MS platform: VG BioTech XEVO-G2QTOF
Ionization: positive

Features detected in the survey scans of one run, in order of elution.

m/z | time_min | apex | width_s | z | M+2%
1087.514 | 5.46 | 5.9e2 | 1 | - | -
1105.468 | 5.46 | 1.5e3 | 1 | - | -
407.260 | 5.46 | 1.4e3 | 2 | - | -
1023.522 | 5.46 | 1.2e3 | 2 | - | -
1463.084 | 5.46 | 1.0e3 | 1 | - | -
1161.981 | 5.46 | 8.5e2 | 2 | 2 | -
1087.471 | 5.46 | 1.5e3 | 1 | - | -
1049.434 | 5.46 | 6.7e2 | 1 | - | -
1069.456 | 5.46 | 6.1e2 | 1 | - | -
1201.953 | 5.47 | 1.8e3 | 5 | - | -
1124.490 | 5.47 | 1.2e3 | 4 | 1 | -
1453.579 | 5.47 | 1.0e3 | 4 | - | -
171.091 | 5.47 | 1.0e3 | 4 | - | -
453.258 | 5.47 | 6.4e2 | 1 | - | -
379.120 | 5.47 | 5.5e2 | 1 | - | -
126.099 | 5.47 | 1.2e3 | 8 | - | -
1152.484 | 5.47 | 9.6e2 | 2 | 1 | -
1119.573 | 5.47 | 5.6e2 | 1 | - | -
1453.086 | 5.47 | 1.0e3 | 5 | 1 | -
1270.630 | 5.47 | 9.2e2 | 1 | - | -
1493.549 | 5.47 | 7.8e2 | 2 | 2 | -
1370.621 | 5.47 | 6.0e2 | 2 | - | -
1192.474 | 5.47 | 5.8e2 | 1 | - | -
935.409 | 5.47 | 5.6e2 | 5 | - | -
1087.482 | 5.47 | 1.7e3 | 5 | 1 | 17
1192.949 | 5.47 | 1.6e3 | 4 | 2 | -
1161.969 | 5.47 | 1.1e3 | 3 | 1 | -
459.308 | 5.47 | 7.6e2 | 2 | - | -
533.212 | 5.47 | 5.9e2 | 1 | - | -
1124.504 | 5.48 | 1.2e3 | 1 | - | -
1202.962 | 5.48 | 7.6e2 | 1 | - | -
1042.541 | 5.48 | 7.0e2 | 1 | 1 | -
1461.596 | 5.48 | 6.0e2 | 3 | 2 | -
1492.565 | 5.48 | 5.9e2 | 2 | 2 | -
987.501 | 5.48 | 5.7e2 | 2 | - | -
1167.445 | 5.48 | 1.7e3 | 2 | - | -
548.199 | 5.48 | 1.4e3 | 1 | 1 | -
1462.605 | 5.48 | 9.3e2 | 1 | - | -
1161.476 | 5.48 | 8.4e2 | 4 | - | -
1454.071 | 5.48 | 6.0e2 | 4 | 1 | -
1119.555 | 5.48 | 5.8e2 | 1 | - | -
1192.960 | 5.48 | 1.4e3 | 1 | - | -
1152.465 | 5.48 | 1.1e3 | 2 | 1 | -
1183.947 | 5.48 | 9.0e2 | 3 | - | -
1087.506 | 5.48 | 8.6e2 | 1 | - | -
1493.043 | 5.48 | 6.4e2 | 1 | - | -
451.243 | 5.48 | 8.1e2 | 5 | - | -
1153.976 | 5.48 | 6.0e2 | 4 | - | -
459.317 | 5.48 | 5.8e2 | 1 | - | -
586.219 | 5.49 | 1.1e3 | 2 | 1 | -
398.131 | 5.49 | 7.5e2 | 2 | - | -
425.302 | 5.49 | 1.2e3 | 3 | - | -
406.206 | 5.49 | 8.5e2 | 2 | - | -
1349.569 | 5.49 | 1.2e3 | 1 | - | -
1185.473 | 5.49 | 7.9e2 | 2 | - | -
407.293 | 5.49 | 9.1e2 | 1 | - | -
567.209 | 5.49 | 8.2e2 | 1 | 1 | -
1193.948 | 5.49 | 7.4e2 | 2 | - | -
1006.520 | 5.49 | 7.1e2 | 2 | - | -
593.295 | 5.49 | 1.1e3 | 2 | - | -
1192.458 | 5.49 | 1.0e3 | 1 | - | -
1041.528 | 5.49 | 9.9e2 | 1 | - | -
469.250 | 5.49 | 9.9e2 | 2 | 1 | -
708.367 | 5.49 | 6.8e2 | 1 | - | -
1462.110 | 5.49 | 5.6e2 | 1 | 1 | -
1269.621 | 5.50 | 1.1e3 | 2 | - | -
737.326 | 5.50 | 7.9e2 | 3 | - | -
1285.607 | 5.50 | 1.5e3 | 1 | - | -
1193.551 | 5.50 | 1.1e3 | 1 | - | -
1023.521 | 5.50 | 9.8e2 | 1 | - | -
1106.522 | 5.50 | 1.5e3 | 1 | - | -
1369.596 | 5.50 | 9.2e2 | 1 | - | -
1041.555 | 5.50 | 6.8e2 | 1 | - | -
1462.085 | 5.50 | 6.2e2 | 1 | 2 | -
499.309 | 5.50 | 5.8e2 | 1 | - | -
1152.951 | 5.50 | 7.4e2 | 1 | - | -
1493.034 | 5.50 | 5.6e2 | 1 | - | -
398.136 | 5.50 | 5.6e2 | 2 | - | -
1268.628 | 5.51 | 1.9e3 | 2 | - | -
457.292 | 5.51 | 8.8e2 | 1 | - | -
469.246 | 5.51 | 7.1e2 | 2 | - | -
707.354 | 5.51 | 2.0e3 | 2 | - | -
432.225 | 5.51 | 6.2e2 | 5 | - | -
255.210 | 5.51 | 1.9e3 | 3 | 1 | -
737.340 | 5.51 | 6.1e2 | 2 | - | -
1286.636 | 5.51 | 2.0e3 | 3 | - | -
126.099 | 5.51 | 9.2e2 | 5 | - | -
782.397 | 5.51 | 8.5e2 | 2 | - | -
1068.463 | 5.51 | 7.7e2 | 2 | - | -
407.292 | 5.51 | 7.2e2 | 2 | - | -
1023.533 | 5.51 | 6.8e2 | 1 | - | -
442.294 | 5.51 | 5.7e2 | 1 | - | -
487.263 | 5.51 | 1.9e3 | 4 | - | -
1117.539 | 5.51 | 5.6e2 | 2 | 1 | 51
273.221 | 5.52 | 8.8e2 | 4 | - | -
1205.460 | 5.52 | 1.4e3 | 3 | 1 | -
1201.956 | 5.52 | 1.1e3 | 2 | - | -
687.340 | 5.52 | 9.8e2 | 2 | - | -
457.302 | 5.52 | 6.8e2 | 2 | - | -
593.298 | 5.52 | 6.2e2 | 1 | - | -
1462.095 | 5.52 | 5.6e2 | 2 | 2 | -
1285.625 | 5.52 | 2.0e3 | 1 | - | -
1124.510 | 5.52 | 1.1e3 | 2 | - | -
422.275 | 5.52 | 9.9e2 | 2 | - | -
1106.532 | 5.52 | 1.0e3 | 1 | 1 | -
185.080 | 5.52 | 8.8e2 | 3 | - | -
1369.581 | 5.52 | 6.4e2 | 1 | - | -
403.263 | 5.52 | 5.9e2 | 3 | - | -
1349.591 | 5.52 | 1.1e3 | 1 | 1 | -
1167.447 | 5.52 | 8.9e2 | 2 | - | -
487.281 | 5.52 | 5.6e2 | 1 | - | -
1348.611 | 5.53 | 1.2e3 | 1 | - | -
1192.946 | 5.53 | 9.8e2 | 3 | 1 | -
1287.622 | 5.53 | 7.5e2 | 1 | - | -
1202.930 | 5.53 | 6.1e2 | 1 | - | -
1023.517 | 5.53 | 5.9e2 | 2 | 1 | -
586.219 | 5.53 | 9.1e2 | 1 | - | -
618.257 | 5.53 | 6.1e2 | 3 | - | -
1124.496 | 5.53 | 7.5e2 | 2 | - | -
1005.510 | 5.53 | 7.5e2 | 2 | - | -
281.153 | 5.53 | 6.6e2 | 2 | - | -
586.227 | 5.54 | 1.0e3 | 4 | - | -
1268.641 | 5.54 | 7.1e2 | 1 | 1 | -
1349.569 | 5.54 | 6.6e2 | 1 | - | -
1185.453 | 5.54 | 1.0e3 | 2 | - | -
1152.955 | 5.54 | 8.2e2 | 1 | - | -
1161.482 | 5.54 | 5.9e2 | 2 | 2 | -
487.257 | 5.54 | 1.2e3 | 2 | - | -
1201.936 | 5.54 | 8.3e2 | 1 | - | -
1124.516 | 5.54 | 6.6e2 | 1 | - | -
1152.456 | 5.55 | 6.1e2 | 1 | - | -
556.274 | 5.55 | 1.2e3 | 3 | - | -
719.320 | 5.55 | 1.1e3 | 3 | - | -
1201.967 | 5.55 | 7.9e2 | 2 | - | -
1367.601 | 5.55 | 1.4e3 | 1 | - | -
575.293 | 5.55 | 1.0e3 | 1 | - | -
1167.428 | 5.55 | 7.1e2 | 2 | - | -
1201.951 | 5.56 | 8.8e2 | 1 | - | -
487.268 | 5.56 | 9.8e2 | 1 | 1 | -
1104.523 | 5.56 | 6.2e2 | 1 | - | -
1193.431 | 5.56 | 6.7e2 | 1 | 1 | -
557.367 | 5.56 | 6.0e2 | 2 | 1 | -
719.333 | 5.57 | 8.0e2 | 2 | - | -
273.221 | 5.57 | 7.2e2 | 3 | - | -
276.204 | 5.57 | 8.8e2 | 1 | - | -
639.186 | 5.57 | 5.6e2 | 3 | - | -
257.191 | 5.57 | 7.1e2 | 1 | - | -
425.306 | 5.57 | 6.5e2 | 1 | - | -
1366.565 | 5.57 | 6.4e2 | 1 | - | -
440.284 | 5.57 | 1.1e3 | 2 | - | -
1165.445 | 5.57 | 1.1e3 | 1 | - | -
1183.429 | 5.57 | 8.6e2 | 1 | - | -
529.192 | 5.57 | 7.5e2 | 3 | - | -
618.258 | 5.57 | 6.8e2 | 1 | - | -
1085.482 | 5.58 | 1.8e3 | 1 | - | -
1103.523 | 5.58 | 7.0e2 | 1 | - | -
687.322 | 5.58 | 5.5e2 | 1 | - | -
1183.472 | 5.58 | 8.2e2 | 1 | 1 | -
468.253 | 5.58 | 7.4e2 | 1 | - | -
293.211 | 5.58 | 1.0e3 | 2 | - | -
1085.456 | 5.58 | 1.0e3 | 1 | - | -
504.251 | 5.58 | 9.0e2 | 1 | - | -
505.269 | 5.58 | 7.9e2 | 2 | - | -
283.170 | 5.58 | 5.7e2 | 2 | - | -
469.256 | 5.58 | 1.7e3 | 3 | 1 | -
487.267 | 5.58 | 9.1e2 | 1 | - | -
1366.591 | 5.58 | 5.7e2 | 1 | - | -
1185.469 | 5.58 | 5.7e2 | 1 | - | -
625.259 | 5.59 | 1.2e3 | 2 | - | -
451.254 | 5.59 | 7.6e2 | 1 | - | -
548.200 | 5.59 | 6.3e2 | 1 | - | -
1104.475 | 5.59 | 7.5e2 | 1 | 1 | -
505.277 | 5.59 | 7.3e2 | 1 | - | -
1365.614 | 5.59 | 6.9e2 | 2 | - | -
1184.452 | 5.59 | 6.4e2 | 1 | - | -
299.165 | 5.59 | 9.3e2 | 1 | - | -
765.391 | 5.59 | 5.7e2 | 2 | - | -
451.247 | 5.60 | 1.7e3 | 3 | 1 | 19
626.255 | 5.60 | 5.8e2 | 2 | - | -
643.384 | 5.60 | 1.3e3 | 2 | - | -
421.271 | 5.60 | 9.6e2 | 1 | - | -
431.226 | 5.60 | 6.0e2 | 1 | - | -
478.258 | 5.60 | 5.6e2 | 0 | - | -
687.333 | 5.60 | 1.2e3 | 2 | - | -
707.363 | 5.60 | 1.1e3 | 3 | - | -
662.402 | 5.60 | 6.7e2 | 1 | 1 | -
423.289 | 5.60 | 6.1e2 | 1 | - | -
209.118 | 5.61 | 9.8e2 | 2 | - | -
397.133 | 5.61 | 8.3e2 | 2 | 1 | -
633.402 | 5.61 | 7.4e2 | 2 | - | -
643.270 | 5.61 | 6.9e2 | 1 | - | -
201.162 | 5.61 | 5.8e2 | 1 | 1 | -
661.396 | 5.61 | 1.4e3 | 3 | - | -
281.177 | 5.62 | 1.0e3 | 1 | - | -
594.240 | 5.62 | 9.5e2 | 2 | - | -
499.196 | 5.62 | 1.2e3 | 2 | - | -
506.299 | 5.62 | 1.0e3 | 2 | - | -
469.269 | 5.62 | 5.8e2 | 1 | - | -
467.225 | 5.63 | 7.4e2 | 1 | - | -
451.238 | 5.63 | 5.7e2 | 0 | 1 | -
